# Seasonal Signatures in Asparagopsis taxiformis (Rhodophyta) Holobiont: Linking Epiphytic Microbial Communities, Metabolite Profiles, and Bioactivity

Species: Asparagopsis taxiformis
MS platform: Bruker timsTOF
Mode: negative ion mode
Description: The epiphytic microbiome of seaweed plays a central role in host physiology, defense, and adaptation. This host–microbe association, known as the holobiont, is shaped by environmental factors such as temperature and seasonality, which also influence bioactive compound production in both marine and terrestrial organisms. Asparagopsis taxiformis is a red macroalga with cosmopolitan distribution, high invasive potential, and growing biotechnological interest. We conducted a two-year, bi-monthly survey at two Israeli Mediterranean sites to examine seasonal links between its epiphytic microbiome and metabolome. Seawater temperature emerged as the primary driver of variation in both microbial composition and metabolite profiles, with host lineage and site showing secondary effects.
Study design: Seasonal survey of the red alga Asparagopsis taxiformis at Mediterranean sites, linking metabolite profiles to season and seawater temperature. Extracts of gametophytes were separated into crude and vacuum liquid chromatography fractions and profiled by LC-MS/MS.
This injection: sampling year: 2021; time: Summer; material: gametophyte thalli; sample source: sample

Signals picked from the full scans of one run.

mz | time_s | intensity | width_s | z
363.1846 | 618 | 3.1e3 | 101 | -
556.2671 | 618 | 2.4e3 | 56 | -
407.3522 | 620 | 5.8e3 | 8 | -
391.0202 | 620 | 5.8e3 | 17 | -
419.3189 | 620 | 5.6e3 | 8 | -
497.3260 | 620 | 5.4e3 | 8 | -
493.3517 | 620 | 3.7e3 | 8 | -
345.0153 | 620 | 1.9e3 | 11 | -
560.2767 | 620 | 1.7e3 | 11 | -
521.2224 | 620 | 1.5e3 | 11 | -
471.2725 | 620 | 1.4e3 | 17 | -
164.9190 | 620 | 1.4e3 | 15 | -
377.2944 | 622 | 6.8e3 | 81 | 1
351.2026 | 622 | 5.0e3 | 144 | -
557.3041 | 622 | 1.6e3 | 11 | -
680.2775 | 622 | 1.3e3 | 15 | -
655.4210 | 624 | 4.1e3 | 8 | -
443.3536 | 624 | 3.7e3 | 11 | -
761.5756 | 624 | 1.8e3 | 28 | -
275.0540 | 624 | 1.5e3 | 23 | -
469.2283 | 626 | 1.9e3 | 36 | -
760.6198 | 626 | 1.4e3 | 21 | -
627.5736 | 627 | 5.9e3 | 15 | -
746.3444 | 627 | 5.1e3 | 32 | 1
367.2617 | 627 | 2.8e3 | 60 | -
240.9081 | 627 | 1.7e3 | 43 | -
732.3286 | 629 | 3.7e3 | 30 | 1
688.4916 | 629 | 3.4e3 | 66 | 1
313.2382 | 629 | 2.5e3 | 156 | -
244.8277 | 629 | 2.1e3 | 26 | -
691.5207 | 629 | 1.8e3 | 63 | -
410.2639 | 629 | 1.6e3 | 38 | -
662.3261 | 631 | 5.6e3 | 11 | -
475.3437 | 631 | 4.8e3 | 9 | -
925.8416 | 631 | 2.4e3 | 17 | -
406.2876 | 631 | 2.2e3 | 30 | -
665.3143 | 631 | 1.3e3 | 17 | -
313.1131 | 631 | 1.3e3 | 23 | -
777.5501 | 633 | 5.2e3 | 15 | 1
750.3029 | 633 | 3.7e3 | 13 | -
550.3846 | 633 | 3.6e3 | 92 | -
419.3508 | 633 | 2.7e3 | 7 | -
366.2673 | 633 | 2.2e3 | 47 | -
719.8519 | 633 | 2.0e3 | 26 | -
835.5548 | 633 | 2.0e3 | 34 | -
145.0504 | 633 | 1.4e3 | 28 | -
705.0052 | 633 | 1.4e3 | 13 | -
555.3086 | 635 | 4.0e3 | 61 | -
719.7153 | 635 | 2.6e3 | 13 | -
719.0379 | 635 | 2.4e3 | 34 | -
719.1306 | 635 | 2.4e3 | 11 | -
669.4078 | 635 | 2.4e3 | 45 | -
718.8415 | 635 | 2.2e3 | 11 | -
719.5036 | 635 | 2.1e3 | 13 | 2
629.3668 | 635 | 2.0e3 | 61 | -
718.7590 | 635 | 2.0e3 | 9 | -
719.9477 | 635 | 1.9e3 | 11 | -
718.6618 | 635 | 1.9e3 | 9 | 2
719.9120 | 635 | 1.9e3 | 11 | -
639.2893 | 635 | 1.8e3 | 9 | -
478.3602 | 635 | 1.7e3 | 15 | -
718.7262 | 635 | 1.7e3 | 15 | 3
705.1027 | 635 | 1.6e3 | 15 | -
607.3705 | 635 | 1.6e3 | 24 | -
468.2335 | 635 | 1.5e3 | 19 | -
553.3106 | 637 | 3.9e3 | 58 | -
539.3902 | 637 | 3.8e3 | 62 | -
719.1121 | 637 | 2.8e3 | 11 | 1
695.4698 | 637 | 2.6e3 | 32 | -
718.6074 | 637 | 2.6e3 | 17 | 3
719.4812 | 637 | 2.5e3 | 28 | 2
718.9639 | 637 | 2.4e3 | 13 | -
719.1993 | 637 | 2.3e3 | 21 | -
719.6411 | 637 | 2.1e3 | 21 | -
719.6824 | 637 | 2.0e3 | 25 | 3
174.0768 | 637 | 1.9e3 | 39 | -
722.3024 | 637 | 1.6e3 | 15 | -
661.3746 | 637 | 1.5e3 | 21 | -
734.3078 | 639 | 6.3e3 | 13 | -
328.2852 | 639 | 5.8e3 | 11 | -
353.3423 | 639 | 3.2e3 | 13 | -
365.2837 | 639 | 3.1e3 | 13 | -
481.3018 | 639 | 2.8e3 | 122 | -
719.8288 | 639 | 1.9e3 | 13 | -
751.5329 | 639 | 1.9e3 | 23 | -
964.6265 | 639 | 1.8e3 | 11 | -
811.5118 | 639 | 1.5e3 | 21 | -
719.4370 | 639 | 1.4e3 | 11 | -
704.9444 | 639 | 1.4e3 | 13 | -
626.9515 | 641 | 6.4e3 | 9 | -
585.3592 | 641 | 5.6e3 | 68 | -
695.4272 | 641 | 4.8e3 | 9 | -
647.3052 | 641 | 3.3e3 | 60 | -
815.5864 | 641 | 2.1e3 | 56 | -
537.3498 | 641 | 1.8e3 | 37 | -
129.0555 | 641 | 1.7e3 | 49 | -
339.3264 | 641 | 1.6e3 | 13 | -
339.1998 | 641 | 1.5e3 | 30 | -
561.4370 | 642 | 6.1e3 | 79 | 1
612.3303 | 642 | 4.9e3 | 55 | -
730.6265 | 642 | 4.1e3 | 65 | -
708.2487 | 642 | 2.6e3 | 17 | -
955.5928 | 642 | 1.8e3 | 11 | -
487.3633 | 642 | 1.7e3 | 51 | -
199.1700 | 642 | 1.6e3 | 47 | -
660.3801 | 642 | 1.5e3 | 15 | -
947.7758 | 642 | 1.5e3 | 49 | -
732.2926 | 644 | 5.9e3 | 8 | -
323.2952 | 644 | 4.2e3 | 8 | -
502.4183 | 644 | 3.0e3 | 79 | -
258.8435 | 644 | 3.0e3 | 32 | -
735.5260 | 644 | 2.5e3 | 80 | -
425.3632 | 644 | 2.3e3 | 9 | -
420.1526 | 644 | 2.2e3 | 91 | -
554.3130 | 644 | 1.7e3 | 32 | -
480.3062 | 644 | 1.5e3 | 15 | -
534.3028 | 646 | 4.5e3 | 8 | -
299.0443 | 646 | 3.8e3 | 96 | -
1175.7720 | 646 | 3.1e3 | 17 | 1
531.3718 | 646 | 3.0e3 | 79 | -
773.6323 | 646 | 2.0e3 | 65 | -
771.3226 | 646 | 1.8e3 | 21 | -
320.9978 | 648 | 7.0e3 | 11 | -
307.1952 | 648 | 6.2e3 | 93 | -
182.9886 | 648 | 4.3e3 | 222 | -
365.2180 | 648 | 3.1e3 | 77 | -
612.5192 | 648 | 2.1e3 | 8 | -
599.3692 | 648 | 2.0e3 | 44 | -
495.3174 | 648 | 1.8e3 | 17 | -
620.4827 | 650 | 5.5e3 | 88 | -
172.9578 | 650 | 5.2e3 | 41 | -
232.9247 | 650 | 4.7e3 | 11 | -
707.4062 | 650 | 3.6e3 | 9 | -
779.5159 | 650 | 3.2e3 | 33 | 1
761.2932 | 650 | 2.9e3 | 23 | -
302.9872 | 650 | 2.5e3 | 8 | -
925.3840 | 650 | 2.3e3 | 8 | -
919.3031 | 650 | 1.8e3 | 26 | -
359.2616 | 650 | 1.7e3 | 42 | -
467.2318 | 652 | 4.6e3 | 64 | -
611.3826 | 652 | 2.8e3 | 65 | -
237.0983 | 652 | 2.7e3 | 87 | -
527.4460 | 652 | 2.6e3 | 54 | -
275.0544 | 652 | 1.9e3 | 53 | -
719.4453 | 652 | 1.8e3 | 13 | -
633.2855 | 652 | 1.7e3 | 49 | -
669.6036 | 652 | 1.7e3 | 49 | -
609.3508 | 652 | 1.4e3 | 23 | -
597.3671 | 654 | 5.9e3 | 58 | 1
681.4533 | 654 | 4.3e3 | 20 | 1
718.5743 | 654 | 3.4e3 | 45 | -
717.4342 | 654 | 3.3e3 | 11 | 1
613.3276 | 654 | 2.9e3 | 60 | -
821.5437 | 654 | 2.8e3 | 53 | 1
846.6374 | 654 | 2.7e3 | 45 | -
718.8910 | 654 | 2.4e3 | 28 | -
718.9588 | 654 | 2.3e3 | 11 | -
719.0002 | 654 | 2.3e3 | 30 | -
719.1434 | 654 | 2.2e3 | 24 | -
692.5777 | 654 | 2.2e3 | 86 | -
763.2911 | 654 | 2.0e3 | 23 | -
718.5314 | 654 | 2.0e3 | 24 | -
718.6881 | 654 | 2.0e3 | 8 | -
719.7258 | 654 | 2.0e3 | 17 | 3
103.0036 | 654 | 1.9e3 | 38 | -
737.5612 | 654 | 1.8e3 | 35 | -
949.4276 | 654 | 1.8e3 | 9 | -
607.3705 | 654 | 1.5e3 | 28 | -
710.2632 | 656 | 6.8e3 | 11 | -
457.3709 | 656 | 6.3e3 | 8 | -
419.1508 | 656 | 6.3e3 | 89 | -
707.3068 | 656 | 6.0e3 | 36 | -
638.2863 | 656 | 5.6e3 | 34 | 1
515.2809 | 656 | 5.5e3 | 56 | -
719.5490 | 656 | 4.8e3 | 46 | 1
514.3598 | 656 | 4.6e3 | 57 | -
705.4971 | 656 | 4.3e3 | 18 | 1
466.0324 | 656 | 4.1e3 | 7 | -
539.3257 | 656 | 4.1e3 | 66 | 1
661.5779 | 656 | 4.0e3 | 42 | 1
487.2680 | 656 | 3.9e3 | 59 | -
421.1481 | 656 | 3.7e3 | 65 | -
718.5946 | 656 | 3.4e3 | 42 | 2
357.3191 | 656 | 3.3e3 | 51 | -
755.5274 | 656 | 3.0e3 | 49 | 1
447.3474 | 656 | 2.9e3 | 9 | -
586.3611 | 656 | 2.8e3 | 58 | -
717.5721 | 656 | 2.8e3 | 62 | -
601.3542 | 656 | 2.5e3 | 68 | -
719.7093 | 656 | 2.5e3 | 11 | -
625.3988 | 656 | 2.1e3 | 56 | -
785.3377 | 656 | 2.1e3 | 21 | -
755.4251 | 656 | 2.1e3 | 40 | -
712.2624 | 656 | 2.0e3 | 11 | -
839.5444 | 656 | 2.0e3 | 13 | -
724.4546 | 656 | 1.9e3 | 73 | -
731.6262 | 656 | 1.9e3 | 58 | -
763.5728 | 656 | 1.8e3 | 38 | -
339.2358 | 656 | 1.7e3 | 219 | -
762.5668 | 656 | 1.7e3 | 20 | -
680.6156 | 656 | 1.6e3 | 33 | -
198.8397 | 656 | 1.5e3 | 23 | -
932.3159 | 658 | 4.8e3 | 43 | 1
663.5325 | 658 | 4.8e3 | 12 | 1
673.5611 | 658 | 4.2e3 | 16 | 1
452.0171 | 658 | 4.2e3 | 7 | -
479.3043 | 658 | 4.0e3 | 58 | -
659.3777 | 658 | 3.2e3 | 55 | 1
709.4883 | 658 | 3.2e3 | 27 | 1
155.0711 | 658 | 3.0e3 | 19 | -
660.2872 | 658 | 2.8e3 | 7 | -
737.4694 | 658 | 2.7e3 | 36 | -
425.1848 | 658 | 2.5e3 | 74 | -
569.2824 | 658 | 2.3e3 | 70 | -
683.4226 | 658 | 2.2e3 | 46 | -
681.4894 | 658 | 2.0e3 | 65 | -
680.2559 | 658 | 2.0e3 | 11 | -
719.6566 | 658 | 1.9e3 | 13 | -
383.3525 | 658 | 1.8e3 | 96 | -
410.2649 | 658 | 1.8e3 | 36 | -
779.5748 | 658 | 1.7e3 | 36 | -
719.9302 | 658 | 1.6e3 | 8 | -
774.6320 | 658 | 1.4e3 | 20 | -
975.6170 | 659 | 5.8e3 | 7 | -
918.2998 | 659 | 4.2e3 | 39 | -
228.8329 | 659 | 3.5e3 | 120 | -
691.4801 | 659 | 3.0e3 | 20 | -
239.0937 | 659 | 2.9e3 | 87 | -
311.1171 | 659 | 2.9e3 | 88 | -
902.5130 | 659 | 2.4e3 | 17 | -
144.9646 | 659 | 2.2e3 | 123 | -
753.5464 | 659 | 2.1e3 | 56 | -
253.0931 | 659 | 2.0e3 | 80 | -
230.8310 | 659 | 1.9e3 | 13 | -
842.4911 | 659 | 1.8e3 | 27 | -
221.0669 | 661 | 6.1e3 | 57 | -
645.5125 | 661 | 3.8e3 | 85 | 1
443.1410 | 661 | 3.5e3 | 63 | -
525.3098 | 661 | 3.3e3 | 102 | -
788.6708 | 661 | 3.1e3 | 76 | -
653.3563 | 661 | 2.1e3 | 31 | -
189.8740 | 661 | 1.7e3 | 16 | -
645.5518 | 661 | 1.3e3 | 9 | -
485.2702 | 663 | 6.9e3 | 65 | 1
425.3633 | 663 | 4.9e3 | 21 | 1
845.6357 | 663 | 4.1e3 | 45 | -
403.3241 | 663 | 3.7e3 | 117 | -
383.1743 | 663 | 3.4e3 | 93 | -
908.2711 | 663 | 2.4e3 | 31 | -
666.2384 | 663 | 2.3e3 | 53 | -
953.8703 | 663 | 2.2e3 | 6 | -
658.5623 | 663 | 2.0e3 | 13 | -
634.5175 | 665 | 6.7e3 | 14 | 1
187.8768 | 665 | 4.5e3 | 41 | -
288.7784 | 665 | 3.6e3 | 36 | -
880.4661 | 665 | 2.7e3 | 30 | -
145.0326 | 665 | 2.7e3 | 64 | -
582.3581 | 665 | 2.3e3 | 94 | -
888.4955 | 665 | 1.8e3 | 18 | -
433.2626 | 665 | 1.8e3 | 121 | -
736.5274 | 665 | 1.8e3 | 17 | -
791.5396 | 665 | 1.8e3 | 15 | -
657.3343 | 665 | 1.7e3 | 30 | -
313.1133 | 665 | 1.6e3 | 17 | -
171.1028 | 665 | 1.4e3 | 13 | -
145.0507 | 665 | 1.3e3 | 9 | -
663.4867 | 666 | 5.4e3 | 110 | -
769.4839 | 666 | 3.8e3 | 78 | 1
1000.5133 | 666 | 3.7e3 | 26 | 1
878.4685 | 666 | 3.3e3 | 33 | -
674.2654 | 666 | 2.8e3 | 10 | -
127.0012 | 666 | 2.4e3 | 58 | -
843.6168 | 666 | 1.9e3 | 10 | -
163.0962 | 666 | 1.6e3 | 19 | -
341.1735 | 666 | 1.6e3 | 19 | -
480.3067 | 666 | 1.5e3 | 11 | -
716.6096 | 667 | 6.4e3 | 78 | 1
100.9336 | 667 | 6.0e3 | 44 | -
564.3443 | 667 | 5.7e3 | 6 | 1
302.9874 | 667 | 4.9e3 | 12 | -
141.0168 | 667 | 3.3e3 | 52 | -
254.9864 | 667 | 2.9e3 | 10 | -
761.5736 | 667 | 2.7e3 | 19 | 1
196.8426 | 667 | 2.5e3 | 51 | -
395.3524 | 667 | 2.3e3 | 76 | -
688.2675 | 667 | 2.1e3 | 6 | -
575.4330 | 667 | 2.1e3 | 9 | -
339.3257 | 667 | 1.4e3 | 17 | -
419.3025 | 667 | 1.3e3 | 11 | -
723.4535 | 669 | 2.7e3 | 96 | -
260.8416 | 669 | 1.8e3 | 7 | -
488.2683 | 669 | 1.4e3 | 12 | -
685.5617 | 669 | 1.4e3 | 10 | -
130.9441 | 670 | 4.8e3 | 36 | -
759.6164 | 670 | 2.7e3 | 74 | 1
659.4283 | 670 | 2.6e3 | 7 | -
721.5463 | 670 | 2.6e3 | 54 | -
343.0201 | 670 | 2.3e3 | 6 | -
671.5465 | 670 | 1.9e3 | 10 | -
103.0035 | 670 | 1.7e3 | 7 | -
359.0141 | 670 | 1.6e3 | 6 | -
545.2101 | 670 | 1.5e3 | 9 | -
532.3747 | 670 | 1.3e3 | 13 | -
661.5139 | 670 | 1.2e3 | 9 | -
367.1615 | 672 | 3.7e3 | 80 | -
154.9472 | 672 | 3.6e3 | 44 | -
621.4790 | 672 | 2.5e3 | 55 | -
607.4567 | 672 | 2.4e3 | 18 | -
764.5691 | 672 | 2.2e3 | 50 | -
292.8922 | 672 | 2.2e3 | 21 | -
822.5518 | 672 | 1.6e3 | 16 | -
790.5305 | 672 | 1.3e3 | 6 | -
688.8989 | 672 | 1.3e3 | 9 | -
710.4121 | 672 | 1.2e3 | 12 | -
678.3564 | 672 | 1.1e3 | 8 | -
473.2949 | 673 | 3.6e3 | 6 | -
327.2728 | 673 | 2.5e3 | 20 | -
750.5483 | 673 | 2.2e3 | 20 | -
799.5553 | 673 | 2.0e3 | 37 | -
599.4895 | 673 | 1.9e3 | 21 | -
469.2286 | 673 | 1.8e3 | 18 | -
1026.5284 | 673 | 1.4e3 | 11 | -
814.5761 | 673 | 1.3e3 | 6 | -
688.4291 | 673 | 1.2e3 | 12 | 2
708.2500 | 675 | 3.5e3 | 11 | -
698.3781 | 675 | 2.8e3 | 26 | -
977.4012 | 675 | 1.4e3 | 10 | -
687.9499 | 675 | 1.2e3 | 8 | -
556.3009 | 676 | 6.8e3 | 10 | 1
326.2701 | 676 | 6.3e3 | 11 | -
391.0210 | 676 | 5.1e3 | 11 | -
536.2940 | 676 | 3.6e3 | 8 | -
664.4891 | 676 | 3.2e3 | 99 | -
325.3109 | 676 | 2.1e3 | 41 | -
423.4204 | 676 | 2.1e3 | 29 | -
456.2695 | 676 | 2.0e3 | 8 | -
703.3002 | 676 | 1.9e3 | 9 | -
975.3999 | 676 | 1.9e3 | 14 | -
447.2352 | 676 | 1.7e3 | 51 | -
687.8799 | 676 | 1.3e3 | 6 | -
352.2053 | 676 | 1.3e3 | 11 | -
556.2687 | 676 | 1.2e3 | 10 | -
688.1702 | 676 | 1.2e3 | 12 | -
405.0364 | 678 | 6.3e3 | 10 | -
591.4627 | 678 | 5.0e3 | 18 | 1
605.4777 | 678 | 3.2e3 | 17 | 1
305.0030 | 678 | 2.4e3 | 13 | -
688.1308 | 678 | 1.4e3 | 9 | -
298.2394 | 681 | 2.2e3 | 6 | -
361.2578 | 683 | 1.6e3 | 33 | -
325.0092 | 683 | 1.2e3 | 6 | -
734.3082 | 684 | 1.6e3 | 8 | -
483.3243 | 685 | 6.1e3 | 6 | 1
720.2948 | 686 | 4.5e3 | 9 | 1
674.2879 | 686 | 3.2e3 | 12 | -
374.8600 | 686 | 2.3e3 | 14 | -
314.8935 | 686 | 1.8e3 | 13 | -
328.2847 | 687 | 1.4e3 | 5 | -
316.8893 | 688 | 3.6e3 | 17 | -
292.8994 | 688 | 1.2e3 | 7 | -
105.0194 | 689 | 1.6e3 | 12 | -
695.4252 | 689 | 1.5e3 | 4 | -
555.3543 | 689 | 1.2e3 | 17 | -
376.8558 | 690 | 6.0e3 | 16 | 1
507.3532 | 690 | 1.2e3 | 8 | -
814.5760 | 691 | 2.4e3 | 28 | -
381.0125 | 691 | 1.7e3 | 13 | -
379.8518 | 691 | 1.4e3 | 7 | -
119.0349 | 693 | 3.5e3 | 19 | -
789.5281 | 694 | 4.7e3 | 17 | 1
234.9207 | 694 | 2.4e3 | 45 | -
527.2068 | 694 | 2.2e3 | 27 | -
438.8179 | 694 | 1.4e3 | 8 | -
316.7390 | 694 | 1.2e3 | 8 | -
813.5714 | 695 | 4.1e3 | 26 | -
440.8136 | 695 | 3.4e3 | 22 | -
682.3320 | 695 | 2.5e3 | 20 | -
669.3194 | 695 | 1.2e3 | 6 | -
442.8099 | 696 | 3.7e3 | 20 | -
662.3259 | 696 | 1.5e3 | 13 | -
156.9432 | 697 | 2.4e3 | 31 | -
491.2295 | 697 | 2.0e3 | 20 | -
411.2563 | 699 | 5.1e3 | 19 | 1
163.0959 | 699 | 3.7e3 | 11 | -
332.2866 | 699 | 2.7e3 | 16 | -
395.3524 | 699 | 1.2e3 | 14 | -
284.2596 | 700 | 5.5e3 | 15 | -
444.9709 | 700 | 1.4e3 | 9 | -
305.0315 | 701 | 6.4e3 | 13 | -
324.8725 | 701 | 4.7e3 | 11 | -
124.9664 | 701 | 3.7e3 | 11 | -
555.1874 | 701 | 2.9e3 | 10 | -
493.2254 | 701 | 2.8e3 | 12 | -
174.9534 | 701 | 2.1e3 | 28 | -
118.9244 | 701 | 2.0e3 | 14 | -
164.9576 | 701 | 1.8e3 | 6 | -
260.9139 | 701 | 1.7e3 | 14 | -
243.0692 | 701 | 1.6e3 | 18 | -
402.8490 | 701 | 1.6e3 | 10 | -
238.8877 | 701 | 1.3e3 | 7 | -
